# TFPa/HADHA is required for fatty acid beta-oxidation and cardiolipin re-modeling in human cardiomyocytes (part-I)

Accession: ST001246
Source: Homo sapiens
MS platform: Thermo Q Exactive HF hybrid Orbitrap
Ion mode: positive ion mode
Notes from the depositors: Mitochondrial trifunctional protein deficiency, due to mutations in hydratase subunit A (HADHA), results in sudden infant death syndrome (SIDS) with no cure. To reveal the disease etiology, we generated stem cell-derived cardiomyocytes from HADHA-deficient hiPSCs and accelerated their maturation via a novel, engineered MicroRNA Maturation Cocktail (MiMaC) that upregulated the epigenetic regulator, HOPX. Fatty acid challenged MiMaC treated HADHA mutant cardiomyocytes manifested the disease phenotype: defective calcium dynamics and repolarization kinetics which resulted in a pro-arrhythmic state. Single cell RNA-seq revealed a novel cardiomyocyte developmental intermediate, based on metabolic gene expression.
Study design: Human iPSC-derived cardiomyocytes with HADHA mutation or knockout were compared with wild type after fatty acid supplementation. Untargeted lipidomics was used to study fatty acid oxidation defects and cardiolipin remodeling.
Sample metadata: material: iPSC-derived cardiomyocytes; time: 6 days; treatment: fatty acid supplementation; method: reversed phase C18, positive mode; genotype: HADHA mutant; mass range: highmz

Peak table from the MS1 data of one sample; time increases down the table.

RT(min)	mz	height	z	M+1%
8.84	1689.7969	3.7e4	-	-
8.84	1557.3933	3.7e4	-	-
8.85	1503.9181	3.7e5	-	-
8.85	1498.9712	1.6e5	-	-
8.85	1500.4070	1.4e5	1	42
8.85	1576.8899	1.2e5	-	-
8.85	1518.4279	1.1e5	-	-
8.85	1531.8945	1.0e5	2	166
8.85	1631.8371	9.2e4	1	130
8.85	1561.3703	9.0e4	2	129
8.85	1508.3901	8.1e4	-	-
8.85	1567.8635	6.1e4	-	-
8.85	1604.8523	5.1e4	-	-
8.85	1542.3834	4.6e4	-	-
8.85	1658.8516	4.4e4	-	-
8.85	1633.3358	4.1e4	2	241
8.85	1405.9457	3.3e4	-	-
8.85	1489.4168	1.3e5	-	-
8.85	1470.4425	1.0e5	-	-
8.85	1425.0613	1.0e5	-	-
8.85	1500.9028	9.7e4	-	-
8.85	1575.3782	7.9e4	1	99
8.85	1547.4004	6.4e4	-	-
8.85	1601.8964	6.2e4	-	-
8.85	1286.8586	5.9e4	-	-
8.85	1526.8847	5.3e4	-	-
8.85	1513.0727	5.0e4	-	-
8.87	1298.8958	7.6e4	-	-
8.87	1512.0687	1.2e5	-	-
8.87	1471.4374	9.4e4	-	-
8.88	1483.4487	2.4e5	-	-
8.88	1472.2363	1.6e5	-	-
8.88	1525.0770	1.4e5	-	-
8.88	1525.8761	6.1e4	-	-
8.88	1518.0225	3.9e5	1	45
8.88	1473.0587	3.0e5	1	58
8.88	1786.2195	2.1e5	1	126
8.88	1450.2516	2.1e5	1	94
8.88	1467.2794	2.0e5	1	91
8.88	1431.9694	1.7e5	-	-
8.88	1442.8947	5.6e4	-	-
8.89	1551.0954	3.6e5	1	108
8.89	1472.1731	3.1e5	1	97
8.89	1509.0418	2.9e5	1	49
8.89	1571.0483	5.7e4	-	-
8.89	1523.0666	1.4e5	-	-
8.92	1514.4214	1.7e5	-	-
8.92	1789.2284	9.3e4	-	-
8.92	1583.9192	7.8e4	-	-
8.92	1501.4107	7.4e4	-	-
8.93	1524.0714	1.4e5	-	-
8.93	1542.3980	1.0e5	-	-
8.93	1512.9159	2.0e5	2	175
8.93	1432.9703	1.5e5	-	-
8.93	1510.4105	1.2e5	2	279
8.93	1567.8709	1.0e5	1	117
8.93	1520.3952	8.9e4	2	92
8.93	1509.9090	3.7e5	1	91
8.93	1483.9490	2.2e5	1	46
8.93	1484.4499	1.1e5	2	91
8.93	1499.4169	8.8e4	-	-
8.93	1489.4217	8.1e4	-	-
8.94	1501.9131	1.6e5	2	212
8.94	1585.9015	7.9e4	-	-
8.95	1544.9006	2.0e5	2	179
8.95	1411.9627	1.6e5	-	-
8.95	1574.3820	1.5e5	1	96
8.95	1504.4296	1.4e5	-	-
8.95	1428.9884	1.3e5	1	92
8.95	1583.9100	1.3e5	-	-
8.95	1553.8959	1.1e5	-	-
8.95	1543.3949	1.0e5	-	-
8.95	1531.8960	9.2e4	1	121
8.95	1590.8756	8.4e4	-	-
8.95	1525.8831	8.1e4	-	-
8.95	1550.3877	7.6e4	2	100
8.95	1603.3619	7.5e4	2	133
8.95	1554.3976	6.5e4	-	-
8.95	1579.3745	5.5e4	1	103
8.95	1582.8575	5.1e4	-	-
8.95	1552.3959	5.0e4	2	126
8.96	1511.9128	1.9e5	-	-
8.96	1433.9505	1.0e5	1	82
8.96	1692.8054	9.4e4	-	-
8.96	1584.3828	9.3e4	-	-
8.96	1572.8839	8.5e4	-	-
8.96	1591.8981	8.2e4	-	-
8.96	1561.8749	8.2e4	-	-
8.96	1564.8943	7.1e4	1	119
8.96	1645.8704	5.5e4	-	-
8.97	1636.8658	7.0e4	1	90
8.97	1497.4494	5.0e4	-	-
8.97	1610.8614	4.6e4	-	-
8.97	1689.7946	4.0e4	-	-
8.97	1615.3625	3.9e4	2	277
8.98	1575.8858	4.0e5	1	65
8.98	1631.8414	1.4e5	1	79
8.98	1559.9177	1.4e5	-	-
8.98	1584.9069	1.2e5	-	-
8.98	1412.9663	9.6e4	1	50
8.98	1593.8775	9.6e4	1	95
8.98	1613.8893	8.5e4	1	141
8.98	1566.8921	7.9e4	-	-
8.98	1562.8878	7.4e4	2	100
8.98	1551.8907	7.1e4	-	-
8.98	1564.3888	6.9e4	-	-
8.98	1580.8842	6.6e4	-	-
8.98	1493.2355	5.9e4	-	-
8.98	1656.8440	5.9e4	-	-
8.98	1524.9060	5.3e4	-	-
8.98	1476.2057	4.7e4	-	-
8.98	1625.8385	4.4e4	-	-
8.98	1514.9361	2.1e5	-	-
8.98	1557.9117	2.0e5	2	128
8.98	1659.8609	1.7e5	-	-
8.98	1525.9193	9.4e4	2	162
8.98	1554.9031	9.1e4	2	125
8.98	1560.4148	8.9e4	-	-
8.98	1577.3950	7.6e4	2	172
8.98	1533.3966	7.3e4	2	163
8.98	1523.4168	7.1e4	1	87
8.98	1641.8737	7.1e4	1	102
8.98	1563.0965	6.4e4	1	119
8.98	1633.3416	5.9e4	2	253
8.98	1608.8665	5.9e4	-	-
8.98	1694.8075	5.8e4	-	-
8.98	1621.4538	5.4e4	-	-
8.98	1701.8336	5.3e4	1	96
8.98	1625.3549	5.3e4	1	96
8.98	1573.3837	4.9e4	-	-
8.98	1490.4195	4.8e4	-	-
8.98	1623.8753	4.3e4	-	-
8.98	1577.1127	3.8e4	-	-
8.99	1590.4394	3.8e5	1	141
8.99	1528.9339	3.0e5	2	145
8.99	1520.4596	2.9e5	-	-
8.99	1515.4333	1.6e5	-	-
8.99	1601.4023	1.1e5	2	268
8.99	1572.9242	1.1e5	-	-
8.99	1617.8690	1.1e5	1	50
8.99	1597.4151	9.1e4	1	61
8.99	1586.8897	8.5e4	2	158
8.99	1604.8695	7.4e4	1	104
8.99	1605.3649	7.1e4	2	110
8.99	1690.8042	6.9e4	1	107
8.99	1639.9060	6.1e4	-	-
8.99	1719.8161	6.1e4	-	-
8.99	1627.9112	5.8e4	-	-
8.99	1653.8306	5.4e4	1	85
8.99	1550.4163	5.2e4	-	-
8.99	1651.3401	4.9e4	-	-
8.99	1668.8793	4.7e4	-	-
8.99	1675.3305	4.6e4	2	155
8.99	1621.8521	4.6e4	1	77
8.99	1749.7569	4.1e4	-	-
8.99	1521.0530	4.0e4	1	96
9.00	1592.8796	7.5e4	-	-
9.00	1645.8506	6.1e4	1	153
9.00	1566.3979	5.6e4	1	88
9.00	1654.8350	5.5e4	1	94
9.00	1658.3571	4.8e4	1	91
9.00	1635.3484	4.7e4	-	-
9.00	1683.8691	4.5e4	-	-
9.00	1477.2087	4.5e4	-	-
9.00	1613.3828	3.5e4	1	138
9.01	1600.9028	3.9e5	1	77
9.01	1542.4421	2.1e5	1	51
9.01	1559.4153	1.9e5	-	-
9.01	1658.8610	1.6e5	-	-
9.01	1660.8613	1.2e5	1	83
9.01	1439.9847	1.0e5	-	-
9.01	1629.3776	7.0e4	2	106
9.01	1569.4092	6.9e4	-	-
9.01	1494.1911	6.1e4	1	65
9.01	1584.3863	5.8e4	1	115
9.01	1646.3469	5.6e4	2	164
9.01	1687.8526	5.3e4	-	-
9.01	1573.4217	5.2e4	-	-
9.01	1688.3387	4.8e4	1	81
9.01	1548.4129	4.7e4	-	-
9.01	1591.8914	4.5e4	-	-
9.01	1721.8211	4.5e4	-	-
9.01	1618.4570	4.3e4	1	154
9.01	1742.8341	4.2e4	-	-
9.01	1578.1155	4.1e4	-	-
9.01	1673.3542	3.9e4	-	-
9.01	1699.8295	3.9e4	-	-
9.01	1705.8118	3.9e4	2	114
9.01	1662.5115	3.7e4	1	74
9.01	1661.3547	3.5e4	2	291
9.01	1709.8044	3.5e4	-	-
9.01	1607.3740	3.4e4	-	-
9.01	1679.8285	3.4e4	-	-
9.02	1521.4651	1.1e5	-	-
9.02	1617.3656	8.2e4	-	-
9.02	1560.9142	5.2e4	-	-
9.02	1567.8872	4.6e4	-	-
9.02	1652.8329	4.2e4	-	-
9.02	1624.8602	4.1e4	-	-
9.02	1583.4020	3.9e4	-	-
9.02	1538.4147	3.6e4	2	243
9.02	1715.8133	5.9e4	1	114
9.02	1628.8501	4.3e4	-	-
9.02	1639.8891	3.9e4	1	74
9.02	1609.9223	3.7e4	-	-
9.02	1580.9060	3.3e4	2	129
9.03	1598.8912	5.7e4	-	-
9.03	1599.3949	4.6e4	-	-
9.03	1597.4166	4.2e4	-	-
9.03	1660.3596	4.2e4	-	-
9.03	1669.8624	3.8e4	-	-
9.03	1688.8334	3.3e4	-	-
9.03	1725.8399	3.3e4	1	80
9.03	1610.3863	3.3e4	1	102
9.03	1599.9001	3.1e5	-	-
9.03	1437.9799	2.1e5	1	99
9.03	1456.0105	2.0e5	1	44
9.03	1459.9627	1.9e5	1	81
9.03	1602.9064	1.5e5	-	-
9.03	1657.8570	1.3e5	-	-
9.03	1571.9215	1.2e5	-	-
9.03	1662.8733	5.8e4	1	49
9.03	1684.8806	5.5e4	-	-
9.03	1512.4358	5.5e4	-	-
9.03	1689.8008	4.9e4	-	-
9.03	1676.8352	4.8e4	-	-
9.03	1674.8275	4.3e4	-	-
9.03	1501.4469	4.2e4	-	-
9.03	1621.8600	4.1e4	-	-
9.03	1743.8380	3.9e4	1	106
9.03	1632.3599	3.9e4	-	-
9.03	1582.3897	3.8e4	-	-
9.03	1642.3720	3.5e4	-	-
9.03	1686.8678	3.5e4	-	-
9.03	1711.7901	3.3e4	1	107
9.03	1626.9057	6.5e4	-	-
9.03	1373.9495	5.9e4	1	69
9.03	1391.9783	3.6e4	-	-
9.03	1773.7738	3.6e4	1	100
9.03	1700.8373	3.5e4	-	-
9.03	1645.3482	3.4e4	-	-
9.03	1750.7617	3.4e4	-	-
9.06	1390.9748	5.3e4	-	-
9.06	1395.9305	5.3e4	1	87
9.07	1720.8192	3.3e4	-	-
9.11	1519.0357	3.7e5	-	-
9.11	1417.9948	3.5e5	1	46
9.11	1443.9251	1.8e5	1	82
9.11	1465.9121	1.5e5	1	86
9.11	1685.8796	5.9e4	1	75
9.11	1625.9133	5.4e4	-	-
9.11	1544.4552	3.8e4	-	-
9.11	1524.9961	3.4e5	1	46
9.11	1545.9801	1.9e5	1	82
9.11	1567.9616	1.2e5	1	95
9.11	1626.9284	9.3e4	-	-
9.11	1613.9064	4.3e4	-	-
9.11	1523.8723	4.3e4	1	121
9.12	1401.9717	1.8e5	1	29
9.12	1627.9269	6.8e4	1	67
9.12	1555.4571	3.7e4	-	-
9.13	1684.8667	3.6e4	-	-
9.13	1628.9086	3.5e4	-	-
9.14	1604.8730	4.1e4	-	-
9.14	1612.8762	3.3e4	-	-
9.14	1620.8766	3.5e4	-	-
9.14	1609.3497	3.3e4	2	309
9.15	1399.9640	4.2e5	-	-
9.15	1457.4264	1.0e5	1	94
9.15	1457.9373	5.2e4	2	181
9.15	1669.8002	4.0e4	-	-
9.15	1685.8634	3.9e4	-	-
9.15	1751.7718	3.4e4	-	-
9.15	1671.8116	3.4e4	1	93
9.15	1517.4353	1.4e5	-	-
9.15	1607.8383	8.8e4	1	115
9.15	1611.8522	8.3e4	1	71
9.15	1468.4288	6.9e4	2	124
9.15	1580.3616	5.3e4	1	67
9.15	1456.4193	5.1e4	-	-
9.15	1665.7924	4.9e4	1	102
9.15	1651.8300	4.7e4	-	-
9.15	1602.3760	4.5e4	-	-
9.15	1532.8898	4.3e4	2	135
9.15	1562.3841	3.8e4	-	-
9.15	1509.3878	3.7e4	-	-
9.16	1549.8835	2.3e5	1	105
9.16	1492.4294	2.2e5	1	106
9.16	1480.9286	1.6e5	2	133
9.16	1521.3924	8.9e4	1	103
9.16	1486.8997	7.5e4	-	-
9.16	1550.3837	6.5e4	1	118
9.16	1505.0225	5.5e4	-	-
9.16	1478.4263	4.6e4	2	122
9.16	1580.8694	4.4e4	-	-
9.16	1521.8862	4.4e4	2	210
9.16	1680.8312	4.3e4	-	-
9.16	1621.3456	4.3e4	-	-
9.16	1621.8551	4.1e4	-	-
9.16	1566.8661	4.1e4	-	-
9.16	1634.3503	4.1e4	-	-
9.16	1724.7693	3.5e4	-	-
9.16	1741.8120	3.3e4	-	-
9.17	1489.4218	7.1e4	-	-
9.17	1470.4422	2.0e5	1	63
9.17	1463.9215	9.1e4	-	-
9.17	1485.8944	8.4e4	-	-
9.17	1562.8864	7.5e4	2	143
9.17	1670.8084	3.6e4	-	-
9.17	1614.3611	3.6e4	-	-
9.17	1664.3281	3.5e4	-	-
9.17	1624.8516	3.5e4	-	-
9.18	1589.3971	6.2e4	-	-
9.18	1543.4249	6.1e4	-	-
9.18	1622.3449	4.8e4	2	106
9.18	1501.9127	4.3e4	-	-
9.18	1456.9300	3.8e4	-	-
9.18	1644.8761	3.7e4	-	-
9.18	1416.9908	4.0e5	-	-
9.18	1400.9682	3.6e5	-	-
9.18	1505.4372	3.5e5	2	107
9.18	1482.9487	3.3e5	2	139
9.18	1520.0413	3.0e5	1	66
9.18	1634.8558	1.6e5	1	80
9.18	1533.9045	1.3e5	2	122
9.18	1559.9213	1.0e5	-	-
9.18	1491.4348	9.6e4	-	-
9.18	1546.4111	8.6e4	-	-
9.18	1502.9186	8.6e4	2	118
9.18	1590.8935	8.4e4	-	-
9.18	1560.4141	7.6e4	-	-
9.18	1618.8809	7.2e4	1	75
9.18	1514.4255	5.6e4	-	-
9.18	1693.8124	5.3e4	1	96
9.18	1592.3596	5.0e4	2	153
9.18	1620.8551	4.7e4	-	-
9.18	1540.8995	4.5e4	-	-
9.18	1510.4039	4.4e4	1	86
9.18	1598.8806	4.4e4	-	-
9.18	1499.4155	4.4e4	1	132
9.18	1556.9000	4.4e4	-	-
9.18	1539.3945	4.3e4	1	73
9.18	1639.8733	3.8e4	-	-
9.18	1525.4234	3.7e4	-	-
9.18	1640.3455	3.7e4	-	-
9.18	1583.8817	3.7e4	2	113
9.18	1702.8314	3.7e4	-	-
9.18	1586.3885	3.6e4	-	-
9.18	1582.3784	3.5e4	-	-
9.18	1542.4053	3.4e4	-	-
9.19	1530.4425	1.5e5	-	-
9.19	1464.9221	8.4e4	-	-
9.19	1529.0212	7.8e4	-	-
9.19	1572.8935	7.7e4	2	108
9.19	1637.8634	6.9e4	-	-
9.19	1536.9213	6.6e4	-	-
9.19	1553.3959	6.4e4	1	86
9.19	1619.3806	6.3e4	-	-
9.19	1567.4142	6.2e4	-	-
9.19	1427.1825	4.5e4	-	-
9.19	1613.3597	3.4e4	-	-
9.20	1472.4586	1.2e5	1	40
9.20	1555.9007	9.4e4	-	-
9.20	1606.3790	8.1e4	1	60
9.20	1624.3645	4.8e4	-	-
9.20	1583.3817	4.5e4	-	-
9.20	1514.0835	4.5e4	-	-
9.20	1603.3636	4.2e4	-	-
9.21	1527.9041	6.8e4	-	-
9.21	1301.9154	4.8e4	-	-
9.21	1433.9844	1.1e5	-	-
9.21	1545.0531	8.4e4	1	91
9.22	1484.9614	1.5e5	-	-
9.22	1556.4140	6.9e4	-	-
9.22	1522.9121	1.2e5	-	-
9.22	1490.4264	6.1e4	-	-
9.22	1525.0879	5.3e4	-	-
9.23	1539.0973	3.9e5	1	110
9.23	1452.2044	3.8e5	1	82
9.23	1470.1901	3.6e5	-	-
9.23	1511.9211	3.4e5	1	79
9.23	1469.2357	3.2e5	1	101
9.23	1553.1161	2.7e5	1	88
9.23	1504.4427	2.5e5	2	151
9.23	1474.1899	2.2e5	1	91
9.23	1485.4670	2.0e5	2	97
9.23	1499.0601	1.9e5	-	-
9.23	1788.2358	1.5e5	1	110
9.23	1544.4128	1.4e5	-	-
9.23	1486.9659	1.1e5	-	-
9.23	1569.8817	1.1e5	-	-
9.23	1544.9128	1.1e5	-	-
9.23	1511.0604	1.0e5	-	-
9.23	1480.4332	9.8e4	-	-
9.23	1300.9110	8.7e4	-	-
9.23	1526.9087	8.2e4	-	-
9.23	1528.0181	7.7e4	-	-
9.24	1514.9316	1.9e5	2	115
9.24	1516.4383	1.6e5	-	-
9.24	1512.4251	1.0e5	2	262
